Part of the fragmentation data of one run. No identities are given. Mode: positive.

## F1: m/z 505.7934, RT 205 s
87.0399 (12); 89.0564 (100); 102.0666 (11); 124.0820 (14); 131.0704 (10); 133.0841 (90); 144.0582 (9); 166.0054 (9); 166.0918 (45); 177.1085 (37); 179.1219 (10); 188.1106 (26); 194.0507 (15); 206.1291 (12); 210.1124 (18); 219.1172 (6); 221.1281 (29); 232.1334 (8); 243.1428 (7); 248.9163 (6); 260.1196 (10); 276.1501 (8); 281.0840 (7); 345.8670 (7); 351.0736 (7); 354.9814 (7); 452.9406 (6); 494.8030 (9)

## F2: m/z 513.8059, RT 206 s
89.0591 (23); 103.0374 (37); 133.0869 (66); 155.0910 (20); 166.0857 (24); 175.0982 (18); 177.1045 (29); 188.1041 (70); 191.0461 (21); 208.1441 (16); 210.1115 (27); 232.1289 (36); 254.1500 (34); 276.1486 (26); 287.6861 (24); 293.0538 (20); 298.1684 (29); 320.1766 (21); 329.1456 (21); 349.1791 (16); 364.6992 (17); 494.3017 (19); 502.8310 (19); 503.3313 (18); 505.2894 (52); 505.7925 (100); 511.1790 (56); 512.1906 (29)

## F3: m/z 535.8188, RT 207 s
89.0582 (74); 107.0712 (10); 124.0783 (10); 133.0831 (81); 144.0776 (15); 166.0863 (32); 173.0508 (11); 177.1124 (37); 178.1185 (20); 188.1029 (43); 193.0486 (19); 210.1141 (31); 232.1270 (20); 237.0743 (10); 239.1446 (14); 243.1549 (14); 254.1419 (19); 505.2819 (12); 516.3218 (20); 519.2245 (11); 519.2634 (18); 520.2426 (14); 524.8266 (26); 525.3257 (30); 525.8340 (20); 527.3062 (100); 527.8192 (40); 535.8177 (42)

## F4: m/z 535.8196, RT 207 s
89.0587 (74); 103.0403 (13); 110.1038 (13); 133.0856 (100); 134.0883 (17); 144.0820 (14); 166.0877 (22); 177.1122 (63); 179.0484 (12); 188.0998 (20); 193.0413 (27); 210.1140 (49); 221.1415 (24); 232.1309 (40); 237.0716 (26); 265.1758 (24); 283.1708 (20); 355.2223 (12); 463.2552 (12); 516.3182 (18); 516.8165 (13); 524.8438 (25); 526.3435 (12); 527.2974 (49); 527.8010 (38); 528.3075 (21); 533.3504 (17); 535.8118 (40)

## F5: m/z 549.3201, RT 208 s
80.0539 (14); 87.0449 (14); 89.0580 (61); 124.0817 (9); 133.0840 (100); 134.0859 (15); 144.0750 (18); 166.0894 (17); 177.1092 (69); 178.1125 (12); 188.0986 (17); 210.1113 (9); 221.1373 (30); 229.0357 (9); 232.1252 (18); 239.1373 (12); 252.1685 (10); 254.1390 (18); 265.1620 (14); 323.1569 (9); 415.2535 (11); 527.0074 (13); 534.6550 (10); 542.2893 (9); 546.2702 (13); 547.2679 (13); 547.3466 (10); 547.7902 (10)

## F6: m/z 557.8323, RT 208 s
89.0584 (42); 111.0703 (12); 117.0894 (9); 133.0826 (100); 144.0773 (16); 175.0914 (14); 177.1084 (13); 188.1006 (16); 210.1095 (13); 221.1419 (23); 276.1494 (11); 277.1552 (12); 284.1367 (12); 284.1839 (9); 298.1708 (23); 309.1861 (16); 323.1458 (11); 341.0305 (11); 502.8424 (9); 525.2972 (13); 549.3206 (19); 549.8200 (10); 550.3189 (27); 552.2936 (9); 555.3397 (10); 556.2097 (14); 556.2739 (18); 557.8375 (15)

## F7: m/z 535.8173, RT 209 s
80.0555 (11); 87.0419 (10); 89.0573 (100); 102.0651 (13); 117.0866 (12); 124.0790 (15); 133.0640 (9); 133.0853 (51); 155.0981 (14); 164.0974 (11); 166.0826 (11); 177.1138 (43); 179.1159 (12); 182.0676 (10); 210.1211 (9); 219.1201 (11); 221.1376 (18); 232.1309 (12); 243.1528 (30); 254.1509 (12); 265.1602 (11); 279.6901 (12); 342.2017 (13); 352.9470 (12); 363.1760 (12); 507.2735 (12); 527.8034 (15); 535.8227 (17)

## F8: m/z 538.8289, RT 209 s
87.0410 (8); 89.0584 (80); 102.0671 (20); 103.0413 (10); 133.0847 (100); 134.0890 (10); 135.0712 (10); 144.0768 (6); 146.0943 (22); 155.0966 (21); 177.1119 (80); 178.1137 (8); 208.1316 (8); 219.1055 (11); 221.1413 (14); 222.1476 (6); 232.1040 (8); 254.1378 (6); 265.1581 (8); 273.0160 (6); 293.1988 (7); 312.1882 (6); 325.6895 (8); 395.2274 (6); 516.3353 (9); 527.3102 (11); 528.7976 (7); 537.2890 (6)

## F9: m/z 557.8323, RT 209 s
89.0576 (71); 107.0676 (18); 133.0827 (100); 144.0727 (21); 166.0896 (50); 177.1113 (65); 188.1053 (18); 210.1165 (20); 221.1413 (25); 232.1256 (20); 243.1515 (18); 254.1409 (36); 274.1779 (17); 276.1556 (39); 298.1597 (32); 309.1871 (20); 327.2043 (16); 474.2749 (15); 538.3327 (41); 538.8293 (15); 546.8356 (47); 547.3552 (28); 549.2686 (16); 549.3254 (90); 549.8112 (44); 555.2043 (30); 555.3563 (17); 557.8274 (72)

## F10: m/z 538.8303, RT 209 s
87.0406 (9); 89.0578 (78); 90.0642 (9); 102.0661 (32); 118.0914 (6); 131.0681 (6); 133.0855 (100); 146.0928 (29); 150.0219 (6); 160.9507 (7); 161.1117 (7); 166.0857 (6); 177.1102 (82); 190.1233 (15); 199.1257 (22); 219.1149 (6); 221.1373 (27); 225.0878 (8); 243.1453 (8); 263.1472 (6); 265.1646 (13); 309.2035 (7); 322.9131 (10); 395.9156 (6); 397.2599 (13); 527.8040 (11); 535.8278 (15); 537.2535 (11)

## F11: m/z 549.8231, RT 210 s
87.0463 (14); 89.0585 (78); 102.0668 (9); 117.0974 (12); 133.0851 (100); 144.0752 (10); 146.0923 (10); 155.0994 (13); 166.0903 (19); 177.1102 (20); 188.0998 (15); 199.1240 (9); 210.1149 (27); 219.1201 (8); 221.1381 (36); 227.0967 (8); 232.1232 (12); 243.1493 (13); 254.1400 (21); 283.1601 (9); 306.1662 (8); 361.7274 (10); 393.2108 (10); 397.2422 (14); 538.3238 (12); 542.2880 (11); 547.3400 (17); 549.8229 (16)

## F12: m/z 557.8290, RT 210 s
80.0541 (12); 89.0593 (54); 133.0837 (100); 151.0697 (12); 166.0900 (41); 177.1116 (49); 188.1026 (29); 211.1186 (12); 221.1438 (26); 232.1256 (23); 265.1600 (20); 283.1757 (17); 301.1630 (12); 320.1802 (25); 430.1009 (17); 478.9998 (12); 480.9966 (12); 484.9879 (13); 502.7944 (13); 512.8014 (12); 546.8404 (53); 547.3486 (20); 549.3195 (64); 549.8415 (20); 550.3131 (26); 555.3568 (19); 555.8576 (23); 557.8301 (76)

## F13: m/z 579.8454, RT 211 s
89.0572 (59); 99.0418 (8); 133.0829 (100); 144.0751 (21); 149.0213 (8); 166.0833 (12); 175.0950 (11); 177.1104 (41); 178.1151 (10); 193.0488 (33); 199.1305 (17); 210.1138 (33); 232.1251 (13); 237.0741 (27); 248.1566 (8); 254.1435 (56); 298.1687 (20); 538.0462 (8); 546.3207 (8); 563.2686 (24); 568.8608 (19); 569.3498 (23); 569.8580 (12); 571.3312 (71); 571.8322 (41); 577.3702 (24); 577.8810 (11); 579.8447 (83)

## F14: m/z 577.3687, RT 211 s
80.0521 (10); 89.0579 (64); 133.0617 (10); 133.0861 (100); 149.0249 (11); 155.0985 (15); 159.0983 (10); 163.1356 (10); 177.1129 (55); 188.1011 (17); 193.0475 (32); 221.1395 (15); 232.1296 (38); 254.1502 (13); 297.1686 (10); 340.2150 (14); 362.7294 (11); 391.1872 (12); 512.9477 (10); 560.8301 (18); 568.8554 (25); 569.3680 (15); 569.8611 (17); 571.3331 (32); 571.8314 (19); 572.3419 (18); 575.2583 (11); 577.3759 (14)

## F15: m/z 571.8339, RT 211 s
89.0580 (100); 90.0619 (7); 124.0778 (8); 133.0842 (81); 144.0792 (18); 146.0921 (11); 155.0964 (28); 177.1059 (28); 179.0514 (9); 188.1037 (29); 197.1087 (8); 199.1170 (8); 210.1125 (27); 219.1171 (8); 221.1363 (32); 243.1470 (16); 254.1400 (17); 266.1747 (9); 283.1719 (17); 327.1607 (9); 353.2371 (9); 437.2517 (9); 517.3276 (8); 542.6379 (10); 546.8782 (8); 551.3080 (9); 568.8762 (8); 571.8314 (16)

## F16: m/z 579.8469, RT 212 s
89.0573 (90); 133.0843 (80); 166.0907 (12); 177.1099 (26); 188.1035 (25); 193.0448 (10); 210.1194 (13); 230.1520 (11); 232.1248 (12); 253.9380 (11); 254.1416 (13); 265.1626 (15); 276.1604 (17); 295.6846 (12); 560.3381 (19); 560.8417 (13); 563.2744 (41); 564.2603 (11); 568.8607 (11); 569.3660 (12); 569.8383 (10); 571.3301 (42); 571.8286 (27); 572.3314 (14); 577.3661 (17); 577.8706 (20); 578.2827 (14); 579.8427 (100)

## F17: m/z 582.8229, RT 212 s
89.0593 (16); 90.0585 (7); 133.0639 (6); 133.0845 (23); 151.0675 (7); 157.9568 (8); 177.1094 (23); 178.1099 (6); 179.1210 (8); 193.0460 (10); 210.1149 (17); 221.1343 (8); 237.0722 (8); 243.1488 (6); 254.1379 (6); 347.1565 (6); 437.1452 (6); 464.0212 (8); 467.5361 (7); 538.4701 (7); 571.3332 (6); 571.8379 (8); 572.8422 (11); 579.3163 (7); 579.8402 (21); 580.3397 (19); 580.8551 (16); 582.8289 (100)

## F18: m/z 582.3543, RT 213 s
80.0538 (17); 87.0425 (9); 89.0584 (46); 107.0644 (12); 124.0812 (11); 131.0682 (20); 133.0845 (100); 134.0866 (10); 142.0902 (8); 144.0759 (14); 155.0990 (45); 177.1092 (56); 188.1039 (13); 190.1250 (8); 199.1237 (42); 210.1174 (18); 221.1356 (58); 237.0764 (11); 254.1481 (15); 265.1667 (9); 298.6738 (8); 309.2001 (11); 529.3217 (9); 571.3419 (13); 571.8326 (14); 579.8576 (17); 580.3357 (36); 580.8450 (9)

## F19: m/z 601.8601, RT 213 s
80.0565 (20); 89.0601 (51); 124.0796 (18); 133.0820 (87); 144.0751 (32); 175.1014 (21); 177.1096 (82); 180.1278 (17); 199.1244 (27); 210.1129 (22); 221.1338 (57); 254.1454 (73); 283.1778 (25); 296.6979 (19); 298.1702 (43); 394.2108 (17); 469.2496 (17); 543.8763 (17); 582.3589 (24); 590.8677 (37); 591.8672 (24); 593.3468 (82); 593.8234 (18); 593.8673 (32); 594.3475 (29); 599.3705 (39); 599.8945 (28); 601.8676 (100)

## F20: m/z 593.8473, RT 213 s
80.0531 (6); 87.0425 (7); 89.0579 (59); 90.0616 (10); 91.0706 (7); 133.0845 (100); 144.0769 (7); 175.1036 (7); 177.1140 (30); 178.1108 (10); 188.1033 (26); 221.1357 (24); 243.1567 (13); 254.1423 (17); 265.1665 (8); 274.1705 (7); 282.1718 (8); 297.9618 (6); 298.6758 (8); 309.1898 (10); 398.2491 (8); 419.2208 (6); 474.3076 (6); 501.2678 (8); 549.4189 (7); 571.8326 (11); 590.8244 (10); 591.3605 (6)

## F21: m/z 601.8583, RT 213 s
89.0590 (34); 118.0072 (6); 133.0856 (64); 134.0849 (7); 144.0774 (13); 166.0901 (19); 177.1126 (20); 201.1203 (7); 210.1114 (9); 223.0725 (6); 233.0724 (6); 254.1432 (14); 265.1615 (6); 276.1644 (11); 479.2476 (7); 555.0758 (7); 583.3646 (6); 590.8617 (17); 591.3652 (17); 591.8237 (7); 591.8709 (9); 593.3461 (39); 593.3995 (9); 593.8494 (33); 594.3600 (7); 599.3829 (34); 599.8938 (7); 601.8587 (100)

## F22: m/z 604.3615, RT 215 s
87.0401 (11); 89.0584 (93); 102.0665 (18); 124.0794 (22); 131.0757 (12); 133.0848 (100); 134.0891 (17); 155.0989 (18); 166.0915 (14); 177.1131 (65); 184.1002 (11); 193.0475 (17); 199.1261 (17); 208.1272 (13); 237.0807 (11); 243.1581 (22); 265.1726 (21); 302.6726 (13); 306.8263 (10); 354.2147 (21); 391.2423 (10); 415.2550 (10); 482.7170 (13); 543.7415 (12); 593.3304 (22); 601.8574 (48); 602.3026 (20); 602.3569 (25)

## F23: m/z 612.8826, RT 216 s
87.0408 (11); 89.0572 (40); 103.0365 (10); 133.0849 (100); 134.0899 (8); 144.0743 (14); 155.0986 (16); 161.1122 (13); 177.1107 (23); 188.1011 (18); 221.1328 (21); 238.1712 (8); 243.1533 (8); 254.1536 (11); 265.1681 (10); 287.6836 (13); 298.0713 (12); 309.1909 (12); 338.9923 (8); 353.2138 (13); 430.7448 (8); 465.0289 (8); 491.8658 (9); 575.1387 (9); 605.3771 (9); 607.3345 (11); 609.3472 (15); 611.3173 (9)

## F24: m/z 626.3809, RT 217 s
89.0579 (11); 133.0838 (14); 177.1086 (6); 221.1392 (5); 541.0094 (4); 622.0313 (7); 622.9725 (5); 623.0325 (100); 624.0369 (26)

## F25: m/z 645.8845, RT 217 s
89.0581 (79); 100.9482 (17); 133.0833 (100); 166.0904 (40); 168.1032 (18); 175.0967 (29); 177.1107 (54); 221.1365 (17); 262.1444 (22); 265.1732 (17); 282.9227 (17); 295.6905 (16); 317.7051 (24); 350.1959 (19); 397.2502 (17); 430.2420 (17); 527.2793 (21); 626.3712 (22); 635.4142 (17); 635.8955 (34); 637.3791 (72); 637.8780 (32); 643.2815 (26); 643.4062 (35); 643.8739 (21); 643.9221 (31); 644.0155 (49); 645.8820 (75)

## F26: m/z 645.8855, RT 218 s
89.0586 (33); 131.0728 (15); 133.0827 (75); 155.0982 (31); 166.0871 (11); 177.1093 (43); 192.9604 (14); 199.1265 (26); 210.1094 (19); 221.1298 (15); 253.1704 (14); 254.1439 (18); 296.1978 (11); 383.7498 (13); 486.3184 (11); 520.3306 (15); 537.8398 (11); 631.3419 (12); 634.8973 (30); 635.3981 (16); 635.9061 (11); 637.3732 (28); 637.8719 (38); 642.8458 (11); 643.4118 (64); 643.9113 (24); 644.0082 (81); 645.8770 (100)

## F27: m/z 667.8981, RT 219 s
89.0574 (70); 133.0830 (33); 177.0154 (14); 178.1062 (24); 199.1275 (17); 221.1388 (30); 237.0759 (35); 274.1786 (19); 275.7540 (15); 309.0902 (20); 325.1190 (17); 326.2033 (16); 352.0982 (16); 452.7954 (16); 506.2825 (20); 513.2993 (19); 622.0239 (39); 624.9265 (17); 629.9032 (17); 656.9052 (38); 657.4141 (46); 657.7786 (19); 659.3818 (42); 659.8792 (17); 665.4146 (20); 665.9423 (22); 666.0052 (20); 667.8945 (100)

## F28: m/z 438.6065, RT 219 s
80.0540 (9); 87.0426 (18); 89.0584 (100); 100.0473 (11); 102.0665 (25); 133.0855 (34); 135.0895 (10); 140.0863 (7); 144.0748 (23); 146.0904 (26); 155.0963 (12); 166.0886 (20); 177.1135 (39); 188.1041 (9); 190.1251 (11); 199.1252 (11); 221.1317 (11); 233.7820 (13); 261.0513 (8); 264.1524 (7); 305.1518 (7); 305.8216 (7); 324.1997 (7); 333.7643 (13); 358.9566 (8); 375.6782 (11); 396.4685 (10); 425.2517 (11)

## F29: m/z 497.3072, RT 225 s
87.0420 (21); 89.0584 (100); 102.0716 (9); 124.0835 (21); 133.0843 (92); 144.0753 (16); 146.0907 (8); 151.0821 (10); 155.0986 (29); 166.0930 (10); 175.0964 (12); 177.1115 (39); 188.1014 (27); 199.1235 (10); 210.1161 (10); 212.1367 (15); 215.1176 (8); 221.1397 (20); 265.1633 (20); 276.1525 (12); 285.8283 (9); 287.1665 (9); 289.0951 (9); 313.8228 (11); 393.2067 (17); 437.0216 (9); 481.9439 (10); 489.9296 (9)

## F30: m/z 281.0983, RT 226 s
83.0833 (6); 87.0433 (5); 95.0855 (5); 156.9684 (6); 186.9562 (10); 195.0625 (7); 196.8761 (9); 221.0824 (7); 222.0843 (12); 246.1122 (9); 257.1412 (5); 258.0251 (5); 258.0500 (7); 259.0549 (6); 261.0754 (8); 266.7910 (7); 279.0825 (4); 279.1551 (9); 281.1006 (100)

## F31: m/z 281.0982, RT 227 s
89.0562 (9); 95.0843 (13); 111.1117 (8); 117.0721 (7); 121.0949 (6); 137.0178 (7); 146.1009 (5); 174.0932 (9); 189.0930 (7); 195.0638 (44); 197.0187 (5); 209.0455 (5); 223.1081 (5); 233.0400 (8); 234.1327 (6); 236.0387 (11); 257.0479 (6); 281.0985 (100)

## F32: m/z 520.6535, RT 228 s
81.0671 (6); 89.0581 (30); 90.0620 (6); 102.0675 (32); 111.0726 (9); 124.0804 (26); 125.0828 (7); 133.0836 (100); 141.0883 (5); 142.0874 (8); 144.0758 (10); 146.0885 (8); 155.0987 (15); 156.8420 (8); 164.1079 (6); 166.0907 (11); 168.1085 (7); 177.1121 (57); 178.1123 (12); 199.1253 (15); 207.0608 (6); 219.1226 (10); 221.1361 (13); 227.7399 (6); 235.7952 (11); 306.0488 (6); 316.0415 (6); 497.3649 (6)

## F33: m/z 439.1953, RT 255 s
99.9836 (14); 140.0691 (17); 156.9851 (24); 167.9575 (17); 178.1254 (17); 197.1209 (14); 202.1043 (18); 215.1723 (16); 239.1391 (20); 247.9327 (19); 256.1560 (15); 261.1383 (14); 279.0149 (18); 279.8905 (20); 309.8459 (14); 312.9523 (19); 319.7425 (30); 320.1564 (17); 339.2178 (22); 359.4436 (26); 363.2168 (15); 378.1638 (18); 379.1669 (100); 389.2509 (14); 396.8054 (16); 421.8372 (16); 437.0967 (18); 437.1781 (37)

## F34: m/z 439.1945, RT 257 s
95.0496 (97); 133.0969 (61); 135.0765 (68); 135.1109 (66); 218.1369 (61); 223.0412 (42); 254.9008 (74); 260.1409 (42); 292.9890 (84); 319.1452 (87); 322.1666 (58); 350.0435 (50); 353.1563 (55); 377.1561 (61); 379.1672 (79); 381.2465 (63); 382.1736 (53); 382.8477 (66); 401.2321 (84); 408.1975 (100); 410.3389 (66); 417.0437 (84); 418.1727 (50); 437.1679 (66); 437.2060 (84)

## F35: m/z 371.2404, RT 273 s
107.0858 (8); 124.1180 (9); 125.9869 (10); 129.0479 (6); 142.0748 (8); 143.0003 (8); 149.0925 (6); 172.9842 (12); 173.1387 (7); 207.0474 (6); 207.1272 (8); 211.1673 (9); 218.0320 (8); 237.1491 (8); 271.0406 (6); 289.9425 (8); 296.9248 (7); 328.3960 (6); 329.1866 (12); 338.1907 (6); 339.7171 (9); 340.0155 (8); 355.2466 (9); 371.2409 (100)

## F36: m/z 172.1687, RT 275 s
130.0070 (5); 131.9299 (5); 141.9659 (5); 151.9364 (8); 152.0084 (14); 172.1672 (100)

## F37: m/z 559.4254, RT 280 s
97.0656 (55); 99.0821 (42); 100.0782 (55); 117.0877 (60); 135.0792 (48); 143.0794 (53); 175.1339 (100); 182.0248 (82); 233.1777 (63); 243.1427 (45); 247.0880 (50); 251.1727 (45); 252.1734 (68); 265.1169 (50); 291.2205 (53); 305.1419 (58); 309.2224 (43); 344.9892 (58); 380.8494 (43); 430.9973 (62); 436.1742 (47); 514.9547 (53); 516.9663 (62); 541.3073 (42); 541.3898 (95); 541.4953 (58); 542.3951 (63); 559.4192 (62)

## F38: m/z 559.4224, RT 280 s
81.0654 (17); 117.0881 (100); 135.1065 (22); 142.0897 (17); 163.0072 (19); 175.1350 (37); 176.1312 (31); 209.7684 (14); 210.1164 (15); 229.1673 (17); 233.1781 (15); 241.0734 (15); 242.2772 (14); 276.0266 (25); 291.2186 (15); 328.7959 (13); 337.1634 (26); 349.2426 (14); 351.2761 (17); 352.9717 (17); 355.4037 (19); 367.2780 (21); 413.0757 (16); 460.8999 (16); 496.2715 (23); 505.2901 (27); 541.3901 (43); 542.3960 (36)

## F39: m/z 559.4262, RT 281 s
89.0573 (32); 100.9497 (16); 117.0882 (90); 117.1561 (12); 118.0856 (11); 175.1353 (21); 213.1229 (21); 227.1382 (13); 233.1756 (45); 251.1817 (10); 265.0543 (10); 270.9304 (15); 290.6867 (19); 336.9822 (10); 390.9947 (10); 402.7847 (14); 407.2827 (11); 428.2339 (14); 456.9551 (14); 460.3667 (12); 472.2659 (12); 506.4941 (19); 529.4220 (21); 541.3914 (100); 542.3951 (24); 543.4092 (10); 557.2930 (39); 559.4213 (19)

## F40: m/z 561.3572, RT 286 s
117.0936 (7); 147.1114 (5); 149.0101 (5); 156.9110 (6); 199.1431 (5); 202.2128 (5); 267.1178 (7); 291.1230 (6); 304.8336 (7); 331.2232 (6); 335.0866 (4); 350.3091 (5); 391.0839 (4); 393.0194 (6); 441.0624 (6); 460.9565 (5); 481.2930 (5); 490.9892 (4); 517.0901 (5); 520.6695 (6); 527.5897 (5); 542.3888 (7); 553.6701 (5); 558.3542 (4); 558.4130 (4); 561.3604 (100)

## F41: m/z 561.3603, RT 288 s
140.9969 (5); 146.0938 (5); 147.0809 (8); 151.0743 (8); 214.9454 (9); 223.0331 (6); 231.1581 (7); 245.1888 (6); 246.1604 (8); 257.0630 (5); 272.1030 (8); 317.9427 (7); 321.1653 (5); 347.2458 (7); 347.2724 (7); 379.0989 (5); 383.7689 (6); 409.1943 (8); 415.1842 (7); 440.8992 (7); 442.3145 (13); 470.9713 (7); 483.0635 (7); 485.0686 (5); 515.9836 (6); 559.0757 (6); 559.3271 (5); 561.3604 (100)

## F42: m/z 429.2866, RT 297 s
116.9850 (7); 119.0828 (5); 121.0630 (8); 156.9590 (7); 157.0319 (12); 157.0949 (6); 222.9687 (5); 225.0004 (6); 239.0782 (6); 248.1709 (4); 248.9706 (6); 255.0035 (5); 271.9827 (7); 289.0939 (7); 314.9078 (5); 335.0324 (9); 337.1284 (5); 371.2491 (4); 385.1385 (7); 429.2877 (100)

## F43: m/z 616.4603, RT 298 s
117.0893 (33); 175.1296 (86); 210.9226 (29); 212.9127 (43); 228.9117 (34); 229.8986 (24); 233.1747 (26); 243.9412 (63); 245.9352 (93); 246.9178 (78); 248.9161 (33); 252.9267 (41); 274.9307 (51); 289.9383 (30); 290.9263 (24); 291.9321 (27); 325.1769 (24); 329.9579 (51); 331.9530 (45); 351.9580 (55); 393.9688 (68); 413.9784 (28); 475.9902 (63); 477.9928 (39); 540.0079 (100); 599.4351 (52); 613.2742 (29); 616.4686 (93)

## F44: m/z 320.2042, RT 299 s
81.0681 (32); 84.0775 (4); 85.0626 (9); 90.0583 (5); 122.0168 (4); 123.1151 (100); 125.0931 (5); 126.0970 (4); 135.1163 (5); 139.1118 (6); 164.1584 (4); 179.1402 (7); 181.1571 (21); 183.1397 (13); 202.1465 (4); 241.1790 (9); 243.1566 (50); 244.1621 (14); 253.0849 (5); 263.1543 (4); 267.8815 (4)

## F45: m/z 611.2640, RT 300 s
115.9612 (6); 143.0813 (7); 155.0526 (6); 171.1129 (10); 172.0773 (6); 189.1308 (5); 213.1585 (5); 230.2429 (5); 231.1698 (9); 238.0785 (7); 249.0283 (5); 311.1601 (12); 333.1798 (6); 355.1239 (5); 433.2006 (6); 448.1696 (7); 485.7414 (6); 491.1581 (5); 491.2213 (8); 499.7420 (7); 527.2557 (8); 549.9532 (10); 551.2446 (18); 552.2574 (13); 598.3124 (5); 603.3401 (6); 609.2554 (8); 611.2676 (100)

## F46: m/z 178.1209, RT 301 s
84.0424 (10); 84.9576 (6); 91.0780 (7); 119.0463 (23); 178.1214 (100)

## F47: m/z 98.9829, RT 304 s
96.0061 (11); 98.9835 (100)

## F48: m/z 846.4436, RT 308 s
119.0842 (76); 120.0870 (5); 135.0795 (30); 147.0640 (4); 281.1351 (16); 415.2118 (100); 416.2144 (26); 417.2166 (6); 432.2372 (31); 433.2399 (10); 437.1932 (58); 438.1950 (5)

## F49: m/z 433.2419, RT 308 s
107.0846 (5); 119.0840 (100); 120.0884 (9); 135.0788 (41); 147.0628 (5); 281.1379 (15); 415.2124 (34); 416.2135 (14)

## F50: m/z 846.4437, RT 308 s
119.0841 (41); 120.0872 (4); 135.0789 (19); 281.1371 (11); 415.2104 (100); 416.2154 (26); 432.2364 (33); 433.2417 (11); 437.1935 (49); 438.1969 (5)

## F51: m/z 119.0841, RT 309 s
76.0456 (5); 91.0523 (13); 117.0688 (6); 119.0852 (100)

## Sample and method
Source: Homo sapiens
Instrument: maXis impact HD
Sample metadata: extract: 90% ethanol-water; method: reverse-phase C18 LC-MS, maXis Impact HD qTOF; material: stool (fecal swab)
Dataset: American Gut Phase 1 - Metabolomics
